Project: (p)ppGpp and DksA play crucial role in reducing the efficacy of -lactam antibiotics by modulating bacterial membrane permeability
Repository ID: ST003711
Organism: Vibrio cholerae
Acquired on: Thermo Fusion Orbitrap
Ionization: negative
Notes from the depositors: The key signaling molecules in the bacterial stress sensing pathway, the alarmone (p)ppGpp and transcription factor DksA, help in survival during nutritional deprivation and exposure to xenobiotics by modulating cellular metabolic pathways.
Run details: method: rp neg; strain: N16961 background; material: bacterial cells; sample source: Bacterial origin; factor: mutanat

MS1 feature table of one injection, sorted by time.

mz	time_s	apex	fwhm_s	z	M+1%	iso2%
245.0017	683	1.4e4	122	-	-	-
354.9834	683	9.1e3	45	-	-	-
856.4658	683	9.0e3	12	-	-	-
289.0082	683	8.7e3	64	-	-	-
367.0199	683	8.5e3	99	-	-	-
397.0105	683	7.9e3	30	-	-	-
497.0239	683	7.9e3	39	-	-	-
420.9918	683	7.8e3	58	-	-	-
502.9948	683	7.7e3	30	-	-	-
157.0505	683	7.5e3	72	-	-	-
732.5187	683	7.5e3	11	-	-	-
255.0064	683	7.3e3	12	-	-	-
463.0021	683	7.2e3	34	-	-	-
231.0060	683	6.7e3	41	-	-	-
317.0232	683	6.4e3	32	-	-	-
221.0043	683	6.1e3	49	-	-	-
613.0118	683	5.8e3	20	-	-	-
563.0327	683	5.8e3	14	-	-	-
565.0481	683	5.3e3	18	-	-	-
665.4405	685	2.6e4	28	1	41	-
279.0071	685	1.2e4	62	-	-	-
385.0105	685	1.2e4	87	-	-	-
749.4726	685	1.1e4	21	-	-	-
354.2191	685	9.3e3	39	-	-	-
227.0113	685	8.3e3	55	-	-	-
415.0011	685	8.2e3	37	-	-	-
515.0146	685	7.8e3	28	-	-	-
429.0167	685	7.8e3	18	-	-	-
572.9982	685	7.5e3	30	-	-	-
287.0125	685	7.4e3	46	-	-	-
595.0215	685	6.6e3	25	-	-	-
430.9956	685	6.1e3	28	-	-	-
583.0022	685	5.4e3	21	-	-	-
192.9894	687	1.8e4	67	-	-	-
822.4526	687	1.8e4	23	1	47	-
320.9982	687	1.2e4	99	-	-	-
332.9981	687	9.8e3	71	-	-	-
451.0386	687	9.1e3	65	-	-	-
500.9992	687	7.7e3	62	-	-	-
464.9981	687	7.6e3	32	-	-	-
449.0049	687	6.7e3	25	-	-	-
623.5373	689	3.5e4	23	1	43	-
365.0042	689	9.5e3	92	-	-	-
619.2484	689	9.3e3	7	-	-	-
288.9919	689	8.3e3	58	-	-	-
229.1082	689	7.7e3	14	-	-	-
388.9856	689	7.4e3	74	-	-	-
257.0056	689	7.1e3	11	-	-	-
581.0228	689	7.0e3	34	-	-	-
447.0274	689	6.7e3	46	-	-	-
437.0038	689	6.5e3	39	-	-	-
489.2530	691	3.1e4	9	-	-	-
479.2243	691	3.1e4	11	-	-	-
704.4880	691	2.8e4	20	1	49	-
173.9261	691	2.0e4	28	-	-	-
506.2433	691	1.3e4	9	-	-	-
481.2213	691	1.1e4	9	-	-	-
339.2752	691	9.4e3	12	-	-	-
744.4363	691	8.9e3	21	1	72	-
449.0230	691	8.5e3	43	-	-	-
382.9948	691	8.0e3	51	-	-	-
287.0327	691	7.5e3	88	-	-	-
468.9927	691	6.9e3	34	-	-	-
757.4831	691	6.2e3	11	-	-	-
475.1751	692	2.6e4	20	-	-	-
685.4818	692	2.4e4	43	-	-	-
187.9418	692	2.2e4	43	-	-	-
338.9885	692	1.0e4	104	-	-	-
789.4805	692	9.1e3	41	-	-	-
170.9874	692	9.0e3	112	-	-	-
465.3046	692	8.7e3	23	-	-	-
633.4506	692	8.5e3	67	-	-	-
447.0076	692	7.3e3	53	-	-	-
479.0139	692	6.8e3	27	-	-	-
361.0097	692	6.7e3	20	-	-	-
730.5033	694	3.6e4	18	1	45	-
519.0260	694	1.3e4	64	-	-	-
253.1447	694	1.0e4	99	-	-	-
369.0355	694	9.5e3	90	-	-	-
796.4366	694	9.3e3	16	-	-	-
383.0150	694	8.4e3	36	-	-	-
597.0178	694	8.3e3	34	-	-	-
816.5099	694	8.1e3	32	-	-	-
380.1596	694	7.7e3	39	-	-	-
165.0192	694	7.4e3	74	-	-	-
299.1599	694	6.4e3	9	-	-	-
117.9189	696	2.1e4	57	-	-	-
114.9339	696	2.0e4	68	-	-	-
424.1778	696	2.0e4	16	-	-	-
223.0200	696	1.9e4	64	-	-	-
118.9267	696	1.5e4	45	-	-	-
218.9886	696	1.3e4	39	-	-	-
223.0000	696	1.2e4	96	-	-	-
389.0052	696	9.5e3	37	-	-	-
269.0057	696	8.7e3	90	-	-	-
206.9886	696	7.7e3	96	-	-	-
159.0662	696	7.5e3	58	-	-	-
453.1806	696	7.2e3	9	-	-	-
137.0355	696	6.7e3	39	-	-	-
216.9931	696	6.4e3	16	-	-	-
775.5512	698	3.4e4	46	1	45	-
440.1509	698	2.8e4	7	-	-	-
303.2001	698	2.4e4	14	-	-	-
253.2175	698	2.3e4	7	-	-	-
98.9390	698	2.3e4	41	-	-	-
702.4728	698	1.3e4	12	-	-	-
207.0050	698	8.0e3	87	-	-	-
584.9981	698	7.7e3	20	-	-	-
265.0107	698	7.7e3	28	-	-	-
533.0049	698	7.5e3	34	-	-	-
651.0263	698	7.3e3	23	-	-	-
499.0201	698	7.0e3	81	-	-	-
565.0112	698	6.9e3	56	-	-	-
514.9955	698	6.4e3	21	-	-	-
343.2022	698	5.7e3	14	-	-	-
759.5186	699	1.9e4	41	1	56	-
305.0233	699	1.7e4	67	-	-	-
387.0262	699	1.5e4	46	-	-	-
368.9996	699	1.5e4	74	-	-	-
337.0295	699	1.4e4	69	-	-	-
155.0097	699	1.4e4	94	-	-	-
397.1586	699	1.4e4	20	-	-	-
268.9858	699	1.3e4	74	-	-	-
319.0027	699	1.2e4	41	-	-	-
304.9868	699	1.1e4	80	-	-	-
272.9806	699	9.1e3	103	-	-	-
252.9907	699	7.4e3	69	-	-	-
215.0329	699	6.7e3	13	-	-	-
103.0035	699	6.5e3	9	-	-	-
476.1785	699	6.5e3	11	-	-	-
224.9992	699	6.3e3	48	-	-	-
599.0138	699	6.0e3	34	-	-	-
144.9917	701	3.8e4	210	-	-	-
159.9793	701	3.0e4	46	-	-	-
128.9496	701	2.4e4	55	-	-	-
784.5124	701	2.0e4	29	-	-	-
191.0137	701	1.7e4	62	-	-	-
855.4625	701	1.6e4	36	-	-	-
815.5069	701	1.6e4	37	-	-	-
365.1405	701	1.5e4	43	-	-	-
271.0012	701	1.1e4	65	-	-	-
286.9964	701	1.1e4	64	-	-	-
127.0011	701	1.1e4	124	-	-	-
190.9937	701	1.1e4	108	-	-	-
224.9957	701	9.7e3	46	-	-	-
621.5219	701	9.2e3	14	-	-	-
202.9937	701	8.5e3	90	-	-	-
770.5712	701	8.5e3	25	-	-	-
130.9288	701	7.9e3	36	-	-	-
128.9967	701	7.5e3	74	-	-	-
146.9873	701	7.5e3	16	-	-	-
205.0294	701	7.4e3	16	-	-	-
301.0120	701	7.4e3	56	-	-	-
447.1437	701	7.3e3	23	-	-	-
142.9924	701	7.0e3	58	-	-	-
812.5428	701	6.9e3	25	-	-	-
673.4824	701	6.5e3	14	-	-	-
117.9362	701	6.2e3	18	-	-	-
192.9288	703	2.6e4	71	-	-	-
722.5070	703	2.4e4	32	-	-	-
469.1580	703	2.1e4	21	-	-	-
294.9824	703	1.9e4	55	-	-	-
133.9234	703	1.5e4	59	-	-	-
351.0090	703	1.4e4	69	-	-	-
255.0262	703	1.4e4	65	-	-	-
813.4902	703	1.4e4	46	-	-	-
102.9318	703	1.3e4	53	-	-	-
222.9836	703	1.2e4	50	-	-	-
233.0044	703	1.1e4	45	-	-	-
336.9933	703	1.1e4	89	-	-	-
387.1146	703	9.8e3	89	-	-	-
318.9824	703	9.0e3	92	-	-	-
230.9862	703	8.9e3	81	-	-	-
253.0106	703	8.5e3	80	-	-	-
173.0031	703	7.7e3	94	-	-	-
188.9980	703	7.5e3	67	-	-	-
391.2258	703	6.8e3	21	-	-	-
242.9863	703	5.8e3	25	-	-	-
130.9835	705	3.6e4	50	-	-	-
850.4832	705	1.9e4	21	1	40	-
200.9981	705	1.3e4	62	-	-	-
236.9993	705	1.3e4	90	-	-	-
162.9987	705	1.2e4	55	-	-	-
254.9899	705	1.2e4	92	-	-	-
772.4677	705	1.1e4	20	1	52	-
204.9930	705	1.0e4	43	-	-	-
713.4377	705	9.3e3	23	-	-	-
645.2639	705	9.0e3	7	-	-	-
333.0182	705	8.7e3	64	-	-	-
148.9187	705	8.4e3	67	-	-	-
133.0081	705	8.3e3	32	-	-	-
319.0387	705	8.1e3	88	-	-	-
799.4861	705	7.9e3	16	-	-	-
436.9865	705	6.5e3	32	-	-	-
632.4301	707	3.1e4	14	1	35	-
180.9893	707	2.6e4	55	-	-	-
849.4450	707	2.1e4	20	1	41	-
777.5040	707	1.5e4	16	1	53	-
218.9885	707	1.4e4	14	-	-	-
912.4538	707	1.4e4	14	-	-	-
639.2472	707	1.3e4	7	-	-	-
797.4387	707	1.2e4	43	-	-	-
917.4330	707	9.7e3	9	-	-	-
174.9987	707	8.6e3	66	-	-	-
150.9987	707	8.6e3	59	-	-	-
208.9843	707	8.0e3	94	-	-	-
777.4462	707	8.0e3	32	-	-	-
813.4687	707	5.8e3	16	-	-	-
844.4664	708	3.1e4	14	1	38	-
148.9496	708	1.9e4	48	-	-	-
94.9948	708	1.2e4	120	-	-	-
455.1424	708	1.1e4	16	-	-	-
800.4575	708	1.1e4	55	-	-	-
145.9235	708	1.0e4	50	-	-	-
212.9792	708	9.9e3	50	-	-	-
150.9467	708	7.7e3	30	-	-	-
274.9962	708	7.2e3	52	-	-	-
509.1141	708	5.8e3	9	-	-	-
82.9717	710	3.9e4	373	-	-	-
356.9241	710	2.9e4	25	-	-	-
170.8708	710	1.5e4	20	-	-	-
418.8947	710	1.2e4	16	-	-	-
396.1465	710	9.5e3	18	-	-	-
344.9792	710	7.3e3	74	-	-	-
160.9763	712	3.7e4	48	-	-	-
82.9540	712	2.2e4	41	-	-	-
168.9893	712	1.9e4	48	-	-	-
164.8361	712	1.9e4	16	-	-	-
260.9023	712	1.4e4	20	-	-	-
441.1268	712	1.4e4	13	-	-	-
278.9079	712	1.3e4	21	-	-	-
296.8825	712	1.1e4	18	-	-	-
172.8679	712	1.1e4	23	-	-	-
308.9072	712	1.1e4	20	-	-	-
279.8668	712	1.0e4	16	-	-	-
410.1620	712	8.3e3	11	-	-	-
900.5069	712	7.6e3	21	-	-	-
126.8809	712	7.6e3	20	-	-	-
294.8854	714	3.6e4	20	-	-	-
434.8722	714	2.6e4	16	-	-	-
638.8345	714	2.3e4	20	-	-	-
234.9119	714	2.0e4	25	-	-	-
218.9824	714	1.6e4	34	-	-	-
233.8611	714	1.5e4	16	-	-	-
302.8994	714	1.5e4	37	-	-	-
144.9039	714	1.3e4	25	-	-	-
118.9924	714	1.2e4	52	-	-	-
486.8819	714	1.1e4	20	-	-	-
554.8694	714	1.1e4	21	-	-	-
119.9074	714	1.1e4	20	-	-	-
235.8582	714	1.0e4	16	-	-	-
519.8497	714	1.0e4	12	-	-	-
207.8368	714	9.9e3	12	-	-	-
136.9322	714	8.9e3	20	-	-	-
364.8697	714	8.6e3	18	-	-	-
451.8622	714	8.3e3	11	-	-	-
379.8630	714	7.5e3	20	-	-	-
432.8571	714	7.2e3	20	-	-	-
441.9018	714	7.0e3	32	-	-	-
570.8471	716	3.6e4	20	-	-	-
457.8793	716	2.8e4	23	-	-	-
430.8603	716	2.4e4	21	-	-	-
362.8727	716	2.2e4	20	-	-	-
188.8938	716	1.7e4	28	-	-	-
566.8353	716	1.5e4	29	-	-	-
524.8501	716	1.5e4	30	-	-	-
140.8678	716	1.5e4	18	-	-	-
189.8580	716	1.5e4	23	-	-	-
216.9372	716	1.3e4	46	-	-	-
396.8682	716	1.1e4	23	-	-	-
205.8397	716	1.1e4	16	-	-	-
587.8372	716	1.0e4	18	-	-	-
218.9888	716	1.0e4	14	-	-	-
322.8870	716	1.0e4	30	-	-	-
154.8984	716	9.3e3	21	-	-	-
163.8973	716	9.1e3	32	-	-	-
320.8489	716	8.8e3	14	-	-	-
201.8893	716	8.5e3	18	-	-	-
560.8864	716	8.2e3	43	-	-	-
700.8053	716	7.6e3	11	-	-	-
328.8897	716	7.4e3	27	-	-	-
398.8652	716	6.9e3	14	-	-	-
376.8945	716	6.3e3	11	-	-	-
246.8866	716	5.6e3	16	-	-	-
346.8953	716	5.6e3	9	-	-	-
389.8918	717	3.7e4	21	-	-	-
208.9365	717	3.3e4	34	-	-	-
181.9174	717	2.8e4	28	-	-	-
328.8807	717	2.5e4	20	-	-	-
243.9563	717	2.4e4	34	-	-	-
424.9116	717	2.2e4	30	-	-	-
305.9268	717	2.0e4	25	-	-	-
184.8579	717	1.6e4	18	-	-	-
338.8940	717	1.5e4	23	-	-	-
469.2842	717	1.3e4	16	-	-	-
899.5067	717	1.2e4	25	-	-	-
183.9145	717	1.1e4	20	-	-	-
246.9365	717	1.1e4	30	-	-	-
388.8747	717	1.0e4	27	-	-	-
276.9241	717	1.0e4	37	-	-	-
286.9700	717	9.7e3	29	-	-	-
320.8866	717	9.5e3	39	-	-	-
311.8755	717	8.8e3	12	-	-	-
386.8393	717	8.2e3	16	-	-	-
332.8766	717	7.8e3	16	-	-	-
322.9171	717	7.7e3	11	-	-	-
464.8557	717	7.7e3	16	-	-	-
515.8381	717	7.6e3	21	-	-	-
221.8426	717	7.2e3	14	-	-	-
492.8309	717	6.4e3	12	-	-	-
576.8641	719	3.6e4	28	-	-	-
156.9296	719	2.6e4	34	-	-	-
525.8667	719	2.4e4	25	-	-	-
199.8490	719	2.2e4	12	-	-	-
199.8510	719	1.7e4	16	-	-	-
249.9050	719	1.6e4	25	-	-	-
190.8908	719	1.5e4	34	-	-	-
706.8220	719	1.3e4	21	-	-	-
330.8777	719	1.3e4	18	-	-	-
825.4696	719	1.2e4	36	1	52	-
146.9008	719	1.2e4	23	-	-	-
326.8659	719	1.1e4	25	-	-	-
198.9316	719	1.1e4	53	-	-	-
167.9317	719	1.1e4	30	-	-	-
358.8611	719	1.1e4	20	-	-	-
112.9397	719	1.0e4	21	-	-	-
318.8520	719	1.0e4	20	-	-	-
290.8736	719	9.2e3	20	-	-	-
447.8506	719	8.6e3	16	-	-	-
560.8181	719	8.3e3	18	-	-	-
319.8896	719	7.5e3	28	-	-	-
542.8568	719	6.5e3	21	-	-	-
175.9686	721	2.5e4	41	-	-	-
799.4541	721	2.3e4	36	-	-	-
266.9103	721	2.1e4	28	-	-	-
873.4910	721	2.1e4	27	1	52	-
871.4750	721	2.0e4	32	-	-	-
498.8477	721	1.8e4	21	-	-	-
385.8801	721	1.8e4	28	-	-	-
158.9284	721	1.7e4	36	-	-	-
317.8925	721	1.7e4	30	-	-	-
456.8626	721	1.4e4	30	-	-	-
201.8481	721	1.2e4	14	-	-	-
384.8633	721	1.2e4	36	-	-	-
660.8252	721	1.1e4	28	-	-	-
544.2169	721	1.1e4	25	-	-	-
406.8812	721	9.8e3	28	-	-	-
373.9143	721	8.9e3	32	-	-	-
258.8784	721	8.8e3	29	-	-	-
628.8059	721	8.4e3	11	-	-	-
438.8743	721	7.9e3	28	-	-	-
189.9315	721	7.0e3	27	-	-	-
473.8527	721	6.7e3	23	-	-	-
509.8893	721	4.5e3	14	-	-	-
200.9196	723	2.7e4	34	-	-	-
157.0117	723	2.1e4	84	-	-	-
202.9184	723	1.9e4	36	-	-	-
110.9428	723	1.7e4	27	-	-	-
504.8647	723	1.6e4	39	-	-	-
545.2291	723	1.6e4	27	-	-	-
571.2446	723	1.5e4	23	-	-	-
92.9278	723	1.3e4	55	-	-	-
492.8990	723	1.3e4	32	-	-	-
268.9072	723	1.2e4	30	-	-	-
453.8674	723	9.8e3	37	-	-	-
614.2734	723	9.8e3	16	-	-	-
404.8822	723	9.5e3	36	-	-	-
392.8564	723	9.5e3	25	-	-	-
394.8533	723	9.2e3	27	-	-	-
387.8768	723	8.0e3	44	-	-	-
218.9344	723	7.7e3	27	-	-	-
541.8405	723	7.1e3	18	-	-	-
463.8962	724	2.8e4	36	-	-	-
370.8869	724	1.6e4	30	-	-	-
592.8376	724	1.5e4	28	-	-	-
452.8511	724	1.0e4	34	-	-	-
661.8414	724	9.5e3	18	-	-	-
336.8946	724	9.3e3	25	-	-	-
284.9248	724	9.1e3	36	-	-	-
256.8814	724	8.3e3	25	-	-	-
419.8755	724	6.8e3	25	-	-	-
586.8205	724	6.2e3	16	-	-	-
728.8126	724	6.0e3	30	-	-	-
316.8753	724	5.7e3	39	-	-	-
702.8101	724	5.5e3	32	-	-	-
294.9536	726	3.2e4	64	-	-	-
644.8515	726	1.8e4	39	-	-	-
334.8978	726	1.6e4	29	-	-	-
593.8539	726	1.4e4	25	-	-	-
185.9112	726	1.3e4	30	-	-	-
147.9628	726	1.2e4	74	-	-	-
634.8226	726	1.0e4	18	-	-	-
572.8523	726	9.7e3	44	-	-	-
344.9115	726	9.2e3	36	-	-	-
147.9700	726	4.9e3	60	-	-	-
582.8809	728	2.0e4	46	-	-	-
462.8799	728	1.9e4	37	-	-	-
402.8852	728	1.7e4	32	-	-	-
379.9311	728	1.3e4	44	-	-	-
324.8690	728	1.2e4	27	-	-	-
